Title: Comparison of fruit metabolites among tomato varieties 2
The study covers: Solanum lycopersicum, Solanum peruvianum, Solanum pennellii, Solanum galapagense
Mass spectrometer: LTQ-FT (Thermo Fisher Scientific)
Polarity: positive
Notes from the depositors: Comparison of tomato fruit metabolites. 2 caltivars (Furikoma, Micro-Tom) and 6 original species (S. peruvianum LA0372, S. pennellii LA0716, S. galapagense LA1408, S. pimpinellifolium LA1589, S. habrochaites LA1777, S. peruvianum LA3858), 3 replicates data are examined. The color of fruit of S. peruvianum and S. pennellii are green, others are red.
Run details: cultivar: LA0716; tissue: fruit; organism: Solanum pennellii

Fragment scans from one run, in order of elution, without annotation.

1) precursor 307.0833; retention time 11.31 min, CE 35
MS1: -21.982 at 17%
m/z (Th)	130.142	231.155	242.818	261.176	269.775	275.699	289.107
int	100.0	3.5	27.2	3.6	36.5	55.8	5.7

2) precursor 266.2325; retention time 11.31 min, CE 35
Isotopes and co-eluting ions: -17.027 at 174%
m/z (Th)	119.150	166.151	195.163	201.960	203.057	220.158	223.017	238.039	238.940	242.778	248.251	249.265	251.147	257.207	258.710
int	3.8	4.8	4.4	63.7	5.7	3.7	3.7	100.0	3.1	5.8	10.0	12.0	3.0	11.8	8.2

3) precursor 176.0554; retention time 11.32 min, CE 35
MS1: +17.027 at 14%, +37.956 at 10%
m/z (Th)	130.081	157.984
int	14.8	100.0

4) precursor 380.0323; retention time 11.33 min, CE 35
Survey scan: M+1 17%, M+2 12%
m/z (Th)	311.956
int	100.0

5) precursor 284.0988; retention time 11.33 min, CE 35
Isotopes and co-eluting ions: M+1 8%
m/z (Th)	152.091
int	100.0

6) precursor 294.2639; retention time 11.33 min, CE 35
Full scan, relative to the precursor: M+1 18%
m/z (Th)	249.086
int	100.0

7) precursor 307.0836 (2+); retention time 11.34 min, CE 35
m/z (Th)	130.055	179.081	242.718	244.112	260.935	269.656	275.588	276.224	289.047	298.554	299.262	355.116	356.199	381.139	409.090	484.082	485.134	538.162
int	90.7	3.7	36.9	3.6	4.0	39.6	40.3	7.7	7.3	94.6	7.0	100.0	6.5	4.9	13.7	63.2	5.3	15.5

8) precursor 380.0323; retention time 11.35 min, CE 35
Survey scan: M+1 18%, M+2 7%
m/z (Th)	311.923
int	100.0

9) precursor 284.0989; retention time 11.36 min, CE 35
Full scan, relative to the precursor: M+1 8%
m/z (Th)	152.058
int	100.0

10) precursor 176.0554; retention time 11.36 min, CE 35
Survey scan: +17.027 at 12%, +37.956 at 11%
m/z (Th)	130.170	157.991
int	14.4	100.0

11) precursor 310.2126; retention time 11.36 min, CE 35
m/z (Th)	222.136	239.153	282.060	293.170
int	25.4	44.7	5.1	100.0

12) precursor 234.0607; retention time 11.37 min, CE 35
m/z (Th)	87.117	134.060	144.106	149.062	163.088	172.000	188.235	190.000	191.805	193.157	198.031	203.141	206.049	209.889	210.959	215.077	216.166	225.204
int	4.8	3.9	3.6	4.2	73.7	12.0	11.6	28.0	17.1	29.7	28.7	5.6	17.6	3.9	10.2	6.6	100.0	11.2

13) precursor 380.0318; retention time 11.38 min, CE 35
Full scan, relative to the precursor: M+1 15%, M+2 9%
m/z (Th)	311.989
int	100.0

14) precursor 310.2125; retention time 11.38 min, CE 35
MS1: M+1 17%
m/z (Th)	222.229	239.153	282.010	293.221
int	25.5	44.9	3.2	100.0

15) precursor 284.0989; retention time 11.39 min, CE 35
m/z (Th)	152.046
int	100.0

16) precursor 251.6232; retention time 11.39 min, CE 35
m/z (Th)	117.048	233.077	234.148	235.125	242.812
int	3.8	4.5	43.0	8.7	100.0

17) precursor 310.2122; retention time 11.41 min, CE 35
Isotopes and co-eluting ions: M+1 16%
m/z (Th)	222.158	239.149	293.181
int	22.8	41.8	100.0

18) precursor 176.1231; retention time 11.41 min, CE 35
m/z (Th)	130.043	157.967
int	15.4	100.0

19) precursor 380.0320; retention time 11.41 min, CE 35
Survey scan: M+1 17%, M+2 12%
m/z (Th)	311.954
int	100.0

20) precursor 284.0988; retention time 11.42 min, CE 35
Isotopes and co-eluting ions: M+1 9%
m/z (Th)	152.042
int	100.0

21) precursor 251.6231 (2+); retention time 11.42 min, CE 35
m/z (Th)	86.230	130.137	175.064	194.984	205.125	223.023	224.182	233.046	234.132	235.182	242.782	243.780
int	5.3	3.2	3.0	3.0	4.3	4.9	3.5	5.7	49.3	9.9	100.0	14.9

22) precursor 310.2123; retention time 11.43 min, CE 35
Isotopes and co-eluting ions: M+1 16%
m/z (Th)	222.208	239.106	293.222
int	24.1	46.2	100.0

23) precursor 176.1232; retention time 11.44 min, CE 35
m/z (Th)	130.118	157.976
int	15.1	100.0

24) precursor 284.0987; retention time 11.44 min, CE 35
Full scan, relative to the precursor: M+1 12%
m/z (Th)	152.089
int	100.0

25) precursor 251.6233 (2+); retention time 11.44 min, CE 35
m/z (Th)	86.204	117.111	175.000	193.174	195.124	205.017	233.061	234.061	235.092	242.802	243.800	310.310
int	3.3	4.2	5.0	3.6	3.9	5.8	8.2	34.6	12.8	100.0	6.3	8.8

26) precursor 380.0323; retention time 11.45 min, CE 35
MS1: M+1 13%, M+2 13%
m/z (Th)	311.910
int	100.0

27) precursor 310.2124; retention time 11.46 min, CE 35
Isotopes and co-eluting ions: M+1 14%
m/z (Th)	222.102	239.132	293.244
int	22.1	41.4	100.0

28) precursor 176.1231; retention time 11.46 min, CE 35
m/z (Th)	130.069	157.988
int	16.4	100.0

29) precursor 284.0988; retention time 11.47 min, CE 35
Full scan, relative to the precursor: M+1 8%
m/z (Th)	152.106
int	100.0

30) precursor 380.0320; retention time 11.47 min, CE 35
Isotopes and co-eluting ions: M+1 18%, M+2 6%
m/z (Th)	311.970
int	100.0
